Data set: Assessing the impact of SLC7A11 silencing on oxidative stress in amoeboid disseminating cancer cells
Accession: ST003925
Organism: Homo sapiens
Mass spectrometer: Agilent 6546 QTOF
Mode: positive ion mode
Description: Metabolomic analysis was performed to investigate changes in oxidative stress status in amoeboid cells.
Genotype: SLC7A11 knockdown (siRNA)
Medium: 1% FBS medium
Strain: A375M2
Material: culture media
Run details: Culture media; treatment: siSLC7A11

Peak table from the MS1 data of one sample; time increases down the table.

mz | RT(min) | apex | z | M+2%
440.859 | 5.94 | 1.1e4 | - | -
588.822 | 5.94 | 1.0e4 | - | -
263.195 | 5.94 | 5.5e3 | - | -
239.041 | 5.94 | 5.3e3 | - | -
328.098 | 5.96 | 1.1e4 | 1 | -
477.104 | 5.96 | 9.8e3 | - | -
245.049 | 5.96 | 9.7e3 | - | -
286.058 | 5.96 | 7.3e3 | - | -
200.075 | 5.96 | 7.3e3 | - | -
414.995 | 5.98 | 1.2e4 | 1 | -
370.126 | 5.98 | 7.2e3 | - | -
239.033 | 5.98 | 6.9e3 | - | -
115.074 | 5.99 | 1.1e4 | - | -
436.976 | 5.99 | 7.1e3 | - | -
396.894 | 6.03 | 1.8e4 | - | -
493.166 | 6.03 | 7.0e3 | - | -
648.850 | 6.03 | 6.0e3 | - | -
201.085 | 6.04 | 2.2e4 | 1 | -
113.070 | 6.04 | 2.1e4 | - | -
450.905 | 6.04 | 9.0e3 | - | -
258.978 | 6.04 | 7.3e3 | - | -
431.058 | 6.04 | 7.2e3 | - | -
236.997 | 6.06 | 3.8e4 | 1 | -
604.886 | 6.06 | 1.2e4 | - | -
642.930 | 6.06 | 9.3e3 | - | -
451.003 | 6.06 | 8.2e3 | - | -
230.988 | 6.06 | 7.3e3 | - | -
664.912 | 6.06 | 5.6e3 | - | -
423.005 | 6.08 | 2.5e4 | 1 | -
362.073 | 6.08 | 2.1e4 | 1 | -
444.987 | 6.08 | 1.3e4 | - | -
412.956 | 6.08 | 1.2e4 | - | -
626.868 | 6.08 | 1.1e4 | - | -
598.968 | 6.08 | 8.8e3 | - | -
444.890 | 6.08 | 8.6e3 | - | -
456.922 | 6.08 | 8.2e3 | - | -
582.905 | 6.08 | 7.4e3 | - | -
834.957 | 6.08 | 6.9e3 | - | -
346.096 | 6.08 | 6.4e3 | - | -
429.010 | 6.08 | 5.6e3 | - | -
428.924 | 6.09 | 3.2e4 | 1 | -
434.941 | 6.09 | 1.7e4 | - | -
620.949 | 6.09 | 1.1e4 | 1 | -
407.039 | 6.09 | 1.0e4 | - | -
390.965 | 6.09 | 8.7e3 | 1 | 26
407.029 | 6.09 | 8.0e3 | - | -
111.007 | 6.09 | 7.7e3 | - | -
139.001 | 6.09 | 6.7e3 | - | -
615.030 | 6.09 | 6.7e3 | - | -
124.990 | 6.09 | 6.3e3 | - | -
626.962 | 6.09 | 6.0e3 | - | -
554.099 | 6.09 | 5.8e3 | - | -
560.016 | 6.09 | 5.4e3 | - | -
226.127 | 6.11 | 1.6e4 | - | -
230.980 | 6.11 | 8.9e3 | - | -
418.877 | 6.13 | 1.3e4 | - | -
493.167 | 6.14 | 5.9e3 | - | -
502.095 | 6.16 | 8.2e3 | - | -
374.910 | 6.19 | 1.0e4 | - | -
374.904 | 6.21 | 8.9e3 | - | -
237.083 | 6.24 | 8.9e3 | - | -
198.961 | 6.24 | 5.6e3 | - | -
922.009 | 6.26 | 7.1e3 | - | -
235.127 | 6.29 | 2.4e4 | - | -
354.924 | 6.29 | 8.5e3 | - | -
288.073 | 6.29 | 8.2e3 | - | -
441.162 | 6.31 | 1.2e4 | - | -
156.980 | 6.31 | 9.5e3 | - | -
370.889 | 6.31 | 5.7e3 | - | -
332.942 | 6.33 | 1.2e4 | - | -
428.095 | 6.33 | 5.7e3 | - | -
529.995 | 6.34 | 1.2e4 | - | -
110.974 | 6.36 | 1.7e4 | - | -
138.969 | 6.36 | 5.8e3 | - | -
170.028 | 6.36 | 5.7e3 | - | -
514.028 | 6.38 | 9.8e3 | 1 | -
497.034 | 6.38 | 7.2e3 | - | -
129.101 | 6.39 | 2.7e4 | - | -
314.180 | 6.39 | 2.4e4 | - | -
475.052 | 6.39 | 1.2e4 | 1 | -
215.101 | 6.39 | 1.1e4 | - | -
428.131 | 6.39 | 1.0e4 | - | -
541.902 | 6.39 | 7.9e3 | - | -
143.117 | 6.39 | 6.8e3 | - | -
152.018 | 6.39 | 6.3e3 | - | -
399.085 | 6.39 | 6.1e3 | - | -
536.011 | 6.39 | 5.5e3 | - | -
174.012 | 6.41 | 2.3e4 | - | -
494.982 | 6.41 | 1.3e4 | - | -
461.092 | 6.41 | 1.2e4 | 1 | -
519.921 | 6.41 | 1.1e4 | - | -
299.089 | 6.41 | 9.9e3 | - | -
101.070 | 6.41 | 6.8e3 | - | -
557.868 | 6.41 | 5.9e3 | - | -
349.962 | 6.41 | 5.7e3 | - | -
270.044 | 6.41 | 5.7e3 | - | -
686.908 | 6.41 | 5.5e3 | - | -
180.075 | 6.43 | 3.8e4 | 1 | -
152.031 | 6.43 | 3.4e4 | 1 | -
439.111 | 6.43 | 3.2e4 | 1 | 7
